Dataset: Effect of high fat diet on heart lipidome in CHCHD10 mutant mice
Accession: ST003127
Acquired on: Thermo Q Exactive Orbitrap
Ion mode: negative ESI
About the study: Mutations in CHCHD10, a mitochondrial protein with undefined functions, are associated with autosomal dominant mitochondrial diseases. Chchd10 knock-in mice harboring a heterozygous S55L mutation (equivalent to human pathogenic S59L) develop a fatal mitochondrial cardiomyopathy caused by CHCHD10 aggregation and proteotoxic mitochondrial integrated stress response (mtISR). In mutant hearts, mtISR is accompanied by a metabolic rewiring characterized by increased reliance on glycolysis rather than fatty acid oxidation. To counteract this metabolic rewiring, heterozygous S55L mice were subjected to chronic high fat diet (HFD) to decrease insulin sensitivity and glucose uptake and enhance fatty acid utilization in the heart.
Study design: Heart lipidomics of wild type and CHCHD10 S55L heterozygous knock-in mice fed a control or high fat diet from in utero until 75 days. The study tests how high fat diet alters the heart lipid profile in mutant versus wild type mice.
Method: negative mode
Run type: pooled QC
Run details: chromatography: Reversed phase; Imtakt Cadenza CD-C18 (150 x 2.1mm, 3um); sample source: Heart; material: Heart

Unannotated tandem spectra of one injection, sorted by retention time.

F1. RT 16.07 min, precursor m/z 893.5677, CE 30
61.988 -- 0.36
88.004 -- 1.00
306.865 -- 0.17
339.284 -- 0.19
802.354 -- 0.20
812.671 -- 0.21

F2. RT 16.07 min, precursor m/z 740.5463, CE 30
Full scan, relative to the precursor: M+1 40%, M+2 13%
78.959 -- 0.02
152.996 -- 0.08
171.006 -- 0.03
241.217 -- 0.34
288.293 -- 1.00
289.296 -- 0.02
740.547 -- 0.25

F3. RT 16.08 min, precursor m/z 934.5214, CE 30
128.035 -- 0.86
128.959 -- 1.00
188.832 -- 0.18
371.211 -- 0.24
774.363 -- 0.24
790.537 -- 0.36

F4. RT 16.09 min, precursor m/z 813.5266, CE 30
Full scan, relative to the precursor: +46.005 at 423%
55.732 -- 0.20
56.113 -- 0.21
65.559 -- 0.25
91.809 -- 1.00
140.609 -- 0.25
267.230 -- 0.31
279.234 -- 0.44
329.248 -- 0.40

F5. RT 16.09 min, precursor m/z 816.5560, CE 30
50.041 -- 0.37
191.879 -- 0.58
267.232 -- 0.68
279.232 -- 0.76
280.237 -- 0.68
281.248 -- 0.96
327.232 -- 1.00
332.137 -- 0.54
386.812 -- 0.52
552.556 -- 0.61

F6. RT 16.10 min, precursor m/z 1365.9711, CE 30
58.913 -- 0.73
78.059 -- 0.90
217.799 -- 0.81
263.807 -- 0.84
279.854 -- 1.00
405.053 -- 0.86

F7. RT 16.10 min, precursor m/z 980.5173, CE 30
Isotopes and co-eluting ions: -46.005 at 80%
105.959 -- 0.05
146.961 -- 0.62
166.180 -- 0.04
174.956 -- 1.00
175.025 -- 0.06
233.933 -- 0.04
566.188 -- 0.05
818.048 -- 0.06

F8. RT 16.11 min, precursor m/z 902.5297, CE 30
78.959 -- 0.19
96.960 -- 0.49
96.969 -- 1.00
122.164 -- 0.09
156.103 -- 0.07
180.964 -- 0.08
303.232 -- 0.17

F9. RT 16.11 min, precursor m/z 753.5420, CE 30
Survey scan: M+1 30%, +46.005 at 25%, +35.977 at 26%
60.060 -- 0.04
78.959 -- 0.09
110.119 -- 0.05
152.995 -- 0.45
167.149 -- 0.04
241.217 -- 1.00
288.292 -- 0.35
343.265 -- 0.04
377.208 -- 0.08
395.224 -- 0.05
446.336 -- 0.04
597.633 -- 0.05
640.338 -- 0.06
643.968 -- 0.05
666.505 -- 0.26

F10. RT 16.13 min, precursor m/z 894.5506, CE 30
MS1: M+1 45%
61.988 -- 1.00
88.004 -- 0.18
89.024 -- 0.99
105.089 -- 0.14
246.129 -- 0.14
255.233 -- 0.88
275.299 -- 0.14
309.988 -- 0.14
311.215 -- 0.17
327.234 -- 0.29
338.296 -- 0.18
389.995 -- 0.16
762.497 -- 0.21

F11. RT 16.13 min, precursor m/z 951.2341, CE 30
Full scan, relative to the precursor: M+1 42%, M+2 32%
91.022 -- 1.00
111.090 -- 0.10
121.943 -- 0.11
149.009 -- 0.25
165.041 -- 0.82
223.028 -- 0.94
281.250 -- 0.18
425.140 -- 0.14
708.701 -- 0.13
912.682 -- 0.13

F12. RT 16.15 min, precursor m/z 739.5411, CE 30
78.959 -- 0.04
140.012 -- 0.04
152.996 -- 0.07
171.007 -- 0.04
196.038 -- 0.02
241.217 -- 0.40
279.233 -- 1.00
280.236 -- 0.71
280.268 -- 0.02
287.286 -- 0.46
288.293 -- 0.53

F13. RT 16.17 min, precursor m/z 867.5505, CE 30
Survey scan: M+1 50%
61.988 -- 1.00
281.248 -- 0.08
282.250 -- 0.03
327.231 -- 0.03
328.237 -- 0.03
690.657 -- 0.02
769.020 -- 0.02
825.543 -- 0.02

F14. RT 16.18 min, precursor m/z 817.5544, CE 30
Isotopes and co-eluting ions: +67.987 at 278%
129.051 -- 0.43
281.249 -- 0.83
282.250 -- 1.00
523.265 -- 0.63
595.616 -- 0.60
600.051 -- 0.68

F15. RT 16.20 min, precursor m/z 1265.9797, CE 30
87.036 -- 0.75
295.967 -- 0.86
452.711 -- 0.90
1131.278 -- 0.92
1131.532 -- 1.00

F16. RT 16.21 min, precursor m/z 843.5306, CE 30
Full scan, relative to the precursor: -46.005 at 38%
63.068 -- 0.32
63.929 -- 0.44
126.864 -- 0.40
136.987 -- 0.43
221.180 -- 0.50
255.233 -- 0.90
256.236 -- 0.85
272.003 -- 0.43
289.873 -- 0.59
327.232 -- 1.00
328.235 -- 0.54
524.804 -- 0.48
736.214 -- 0.52
810.455 -- 0.50

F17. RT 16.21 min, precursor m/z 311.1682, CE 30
72.006 -- 0.03
103.880 -- 0.02
183.012 -- 0.06
267.197 -- 0.03
311.169 -- 1.00

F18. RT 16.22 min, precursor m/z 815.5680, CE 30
85.928 -- 0.11
105.059 -- 0.10
267.234 -- 0.15
279.233 -- 1.00
280.236 -- 0.42
293.197 -- 0.15
388.180 -- 0.11
411.665 -- 0.11
431.039 -- 0.11
539.606 -- 0.12
550.380 -- 0.11
755.540 -- 0.21

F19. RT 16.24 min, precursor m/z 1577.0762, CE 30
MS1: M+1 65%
50.083 -- 0.36
50.353 -- 0.44
90.242 -- 0.47
91.806 -- 1.00
91.811 -- 0.48
97.949 -- 0.39
101.113 -- 0.53
106.745 -- 0.42
121.594 -- 0.42
327.234 -- 0.71
487.116 -- 0.57
628.182 -- 0.52
681.621 -- 0.55
796.443 -- 0.56
1447.408 -- 0.60
1542.016 -- 0.68

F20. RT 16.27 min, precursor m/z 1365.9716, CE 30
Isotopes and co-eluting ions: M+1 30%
50.414 -- 0.17
53.127 -- 0.21
54.293 -- 0.18
82.971 -- 0.21
85.781 -- 0.19
88.418 -- 0.23
91.806 -- 1.00
110.365 -- 0.22
212.296 -- 0.22
549.705 -- 0.25
1033.144 -- 0.29

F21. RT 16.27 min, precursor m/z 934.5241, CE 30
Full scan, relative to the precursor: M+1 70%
102.957 -- 1.00
115.062 -- 0.41
119.978 -- 0.34
128.960 -- 0.92
128.975 -- 0.41
557.958 -- 0.52
751.446 -- 0.57
867.400 -- 0.47

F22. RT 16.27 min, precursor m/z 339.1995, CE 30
75.890 -- 0.03
111.058 -- 0.03
140.024 -- 0.03
310.862 -- 0.04
329.234 -- 0.03
339.199 -- 1.00

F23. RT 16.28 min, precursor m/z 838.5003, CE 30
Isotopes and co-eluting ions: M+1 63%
59.014 -- 0.10
78.959 -- 0.16
140.012 -- 0.13
189.068 -- 0.07
196.038 -- 0.09
198.077 -- 0.08
283.243 -- 0.18
327.234 -- 1.00
329.249 -- 0.15
331.264 -- 0.41
442.269 -- 0.08
460.283 -- 0.28
770.509 -- 0.47
778.536 -- 0.10

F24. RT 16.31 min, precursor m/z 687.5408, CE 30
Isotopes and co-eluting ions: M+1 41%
63.017 -- 0.06
78.959 -- 0.79
137.115 -- 0.07
156.928 -- 0.08
168.043 -- 0.89
182.207 -- 0.07
313.026 -- 0.09
456.700 -- 0.08
544.797 -- 0.09
549.890 -- 0.08
687.550 -- 1.00

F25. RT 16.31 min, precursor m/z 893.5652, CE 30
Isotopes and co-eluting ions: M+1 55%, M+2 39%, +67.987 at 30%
61.988 -- 1.00
299.870 -- 0.05
389.143 -- 0.07
516.060 -- 0.05
662.058 -- 0.06
700.700 -- 0.07
806.222 -- 0.06
888.567 -- 0.06

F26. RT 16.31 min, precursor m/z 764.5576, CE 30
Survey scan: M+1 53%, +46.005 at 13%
61.988 -- 1.00
78.959 -- 0.08
168.044 -- 0.07
250.081 -- 0.04
254.220 -- 0.04
261.967 -- 0.04
320.284 -- 0.03
687.545 -- 0.05
699.856 -- 0.05

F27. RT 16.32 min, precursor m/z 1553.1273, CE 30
50.671 -- 0.06
51.822 -- 0.07
59.814 -- 0.07
67.172 -- 0.07
69.371 -- 0.08
71.425 -- 0.07
78.959 -- 0.46
79.936 -- 0.07
91.808 -- 0.32
97.450 -- 0.08
126.833 -- 0.08
168.043 -- 0.78
177.572 -- 0.09
247.165 -- 0.09
257.919 -- 0.09
277.369 -- 0.08
378.653 -- 0.10
380.811 -- 0.10
418.426 -- 0.10
687.543 -- 1.00
688.551 -- 0.76

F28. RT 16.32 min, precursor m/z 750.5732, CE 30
78.959 -- 0.06
168.043 -- 0.10
224.069 -- 0.03
227.202 -- 1.00
255.233 -- 0.83
480.311 -- 0.02
690.505 -- 0.30

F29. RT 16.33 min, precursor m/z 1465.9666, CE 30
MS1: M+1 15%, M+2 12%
107.936 -- 0.76
133.162 -- 1.00
134.857 -- 0.79
150.096 -- 0.81
305.837 -- 0.92
414.407 -- 0.93
556.315 -- 0.90
673.666 -- 0.92

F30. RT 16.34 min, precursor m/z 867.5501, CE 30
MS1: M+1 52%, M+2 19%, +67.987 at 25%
61.988 -- 1.00
62.021 -- 0.02
82.005 -- 0.02
241.182 -- 0.03
245.029 -- 0.03
280.281 -- 0.03
281.248 -- 0.03
291.760 -- 0.03
371.120 -- 0.03
617.046 -- 0.03

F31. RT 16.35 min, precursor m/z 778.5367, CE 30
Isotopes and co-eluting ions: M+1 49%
59.014 -- 0.15
78.959 -- 0.26
90.942 -- 0.15
96.931 -- 0.15
208.174 -- 0.19
255.234 -- 0.71
281.249 -- 0.18
283.243 -- 0.41
327.232 -- 1.00
426.478 -- 0.19
450.301 -- 0.20
468.307 -- 0.24
571.408 -- 0.22
718.533 -- 0.23

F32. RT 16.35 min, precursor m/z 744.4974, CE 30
54.000 -- 0.19
77.105 -- 0.21
110.026 -- 0.21
136.127 -- 0.21
327.234 -- 1.00
398.121 -- 0.27
694.253 -- 0.26
744.496 -- 0.32

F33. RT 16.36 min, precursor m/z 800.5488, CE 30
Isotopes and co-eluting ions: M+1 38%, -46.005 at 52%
78.959 -- 0.34
96.960 -- 0.22
96.970 -- 0.77
99.862 -- 0.19
135.066 -- 0.20
255.233 -- 0.21
277.218 -- 1.00
279.234 -- 0.31
293.249 -- 0.29
307.263 -- 0.22
431.831 -- 0.20
740.519 -- 0.75

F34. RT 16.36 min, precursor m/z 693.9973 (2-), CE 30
55.699 -- 0.19
58.647 -- 0.20
66.485 -- 0.18
66.877 -- 0.20
74.543 -- 0.21
85.462 -- 0.21
91.068 -- 0.22
113.128 -- 0.24
145.620 -- 0.28
164.551 -- 0.26
191.091 -- 0.25
244.732 -- 0.27
303.233 -- 0.56
460.108 -- 0.24
481.906 -- 0.97
569.960 -- 1.00

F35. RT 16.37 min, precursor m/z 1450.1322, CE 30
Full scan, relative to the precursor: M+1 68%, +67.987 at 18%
53.936 -- 0.03
74.954 -- 0.03
78.959 -- 0.35
168.043 -- 0.60
358.090 -- 0.03
388.798 -- 0.03
649.492 -- 0.04
687.544 -- 1.00
688.543 -- 0.13
1143.949 -- 0.04

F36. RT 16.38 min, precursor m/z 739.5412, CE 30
71.072 -- 0.03
78.959 -- 0.59
107.845 -- 0.03
107.959 -- 0.03
168.043 -- 0.52
169.047 -- 0.04
196.039 -- 0.04
241.216 -- 0.05
277.217 -- 0.04
278.221 -- 0.04
279.233 -- 1.00
280.236 -- 0.57
281.248 -- 0.07
287.286 -- 0.17
288.292 -- 0.07
314.256 -- 0.04
650.960 -- 0.04
687.544 -- 0.69
688.544 -- 0.06
689.547 -- 0.24

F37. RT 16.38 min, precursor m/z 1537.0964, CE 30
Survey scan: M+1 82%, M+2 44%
54.617 -- 0.03
63.327 -- 0.03
68.554 -- 0.03
78.959 -- 0.18
91.810 -- 0.20
96.552 -- 0.03
152.995 -- 0.33
171.783 -- 0.04
179.561 -- 0.03
280.861 -- 0.04
283.264 -- 1.00
419.256 -- 0.08
437.266 -- 0.05
582.167 -- 0.04
747.500 -- 0.08
763.121 -- 0.04

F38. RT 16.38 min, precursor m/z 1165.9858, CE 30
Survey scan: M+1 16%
66.986 -- 0.66
92.125 -- 0.66
183.806 -- 0.70
235.144 -- 0.81
339.319 -- 0.73
436.340 -- 1.00
500.480 -- 0.79
545.201 -- 0.92

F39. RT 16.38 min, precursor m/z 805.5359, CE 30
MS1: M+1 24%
78.959 -- 0.56
102.957 -- 1.00
122.027 -- 0.30
177.091 -- 0.29
179.821 -- 0.31
284.924 -- 0.31
288.980 -- 0.34
327.233 -- 0.44
468.445 -- 0.33
553.639 -- 0.31
745.474 -- 0.39

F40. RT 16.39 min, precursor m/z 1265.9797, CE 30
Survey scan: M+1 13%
160.099 -- 0.83
169.044 -- 0.93
713.552 -- 0.94
947.021 -- 1.00

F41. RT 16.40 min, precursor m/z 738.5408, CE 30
78.959 -- 0.38
140.012 -- 0.02
168.043 -- 0.32
169.047 -- 0.03
277.217 -- 0.17
279.233 -- 1.00
279.264 -- 0.03
281.249 -- 0.14
305.250 -- 0.03
687.542 -- 0.06
688.548 -- 0.42

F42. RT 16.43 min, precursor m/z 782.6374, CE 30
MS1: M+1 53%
78.959 -- 0.76
118.131 -- 0.03
168.043 -- 0.99
346.886 -- 0.04
722.618 -- 1.00

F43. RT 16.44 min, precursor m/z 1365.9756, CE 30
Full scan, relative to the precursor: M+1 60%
136.165 -- 0.86
173.816 -- 0.83
220.930 -- 0.83
362.828 -- 0.82
628.404 -- 0.84
1150.691 -- 1.00
1170.518 -- 0.90
1177.998 -- 0.94

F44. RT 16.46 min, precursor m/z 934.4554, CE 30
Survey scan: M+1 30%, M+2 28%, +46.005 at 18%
78.959 -- 0.45
93.858 -- 0.20
196.895 -- 1.00
283.265 -- 0.85
382.131 -- 0.27
711.670 -- 0.35
824.358 -- 0.26

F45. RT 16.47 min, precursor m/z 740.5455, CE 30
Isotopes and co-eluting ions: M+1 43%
78.959 -- 0.09
152.996 -- 0.10
168.043 -- 0.07
241.217 -- 0.43
255.233 -- 0.03
288.293 -- 1.00
289.296 -- 0.03
475.561 -- 0.02
627.432 -- 0.02
648.691 -- 0.02
688.544 -- 0.10
740.547 -- 0.29

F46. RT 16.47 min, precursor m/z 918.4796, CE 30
78.959 -- 0.10
98.133 -- 0.07
112.986 -- 1.00
130.897 -- 0.07
180.922 -- 0.11
231.252 -- 0.07
254.959 -- 0.13
283.263 -- 0.10
295.986 -- 0.15
339.065 -- 0.08
389.849 -- 0.10
496.351 -- 0.08

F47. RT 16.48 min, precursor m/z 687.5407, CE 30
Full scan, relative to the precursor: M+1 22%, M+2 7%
51.932 -- 0.03
59.902 -- 0.03
65.017 -- 0.04
78.959 -- 0.94
168.043 -- 1.00
269.719 -- 0.04
373.991 -- 0.04
431.284 -- 0.04
687.544 -- 0.87

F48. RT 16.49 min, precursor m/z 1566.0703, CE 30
55.886 -- 0.07
62.366 -- 0.07
62.964 -- 0.08
73.729 -- 0.08
78.959 -- 0.37
80.372 -- 0.10
89.922 -- 0.08
142.797 -- 0.08
152.996 -- 0.47
168.414 -- 0.09
283.264 -- 1.00
419.258 -- 0.13
531.887 -- 0.10
747.497 -- 0.17
834.526 -- 0.11
1373.457 -- 0.11
1417.085 -- 0.12

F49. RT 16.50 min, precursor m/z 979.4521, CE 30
50.036 -- 0.34
106.942 -- 0.38
142.059 -- 0.42
210.965 -- 0.39
226.942 -- 0.53
283.265 -- 0.89
325.373 -- 0.50
494.040 -- 0.50
514.040 -- 0.53
537.192 -- 1.00
581.165 -- 0.62
801.732 -- 0.48

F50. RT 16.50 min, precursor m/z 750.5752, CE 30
78.959 -- 0.24
168.043 -- 0.23
169.046 -- 0.05
227.179 -- 0.02
227.202 -- 1.00
255.233 -- 0.86
256.237 -- 0.02
267.233 -- 0.06
303.234 -- 0.08
689.545 -- 0.08
690.529 -- 0.31

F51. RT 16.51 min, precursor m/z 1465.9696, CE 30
54.933 -- 0.58
96.979 -- 0.79
97.881 -- 1.00
149.982 -- 0.77
156.821 -- 0.73
187.021 -- 0.76
275.091 -- 0.89
307.974 -- 0.71
486.297 -- 0.85
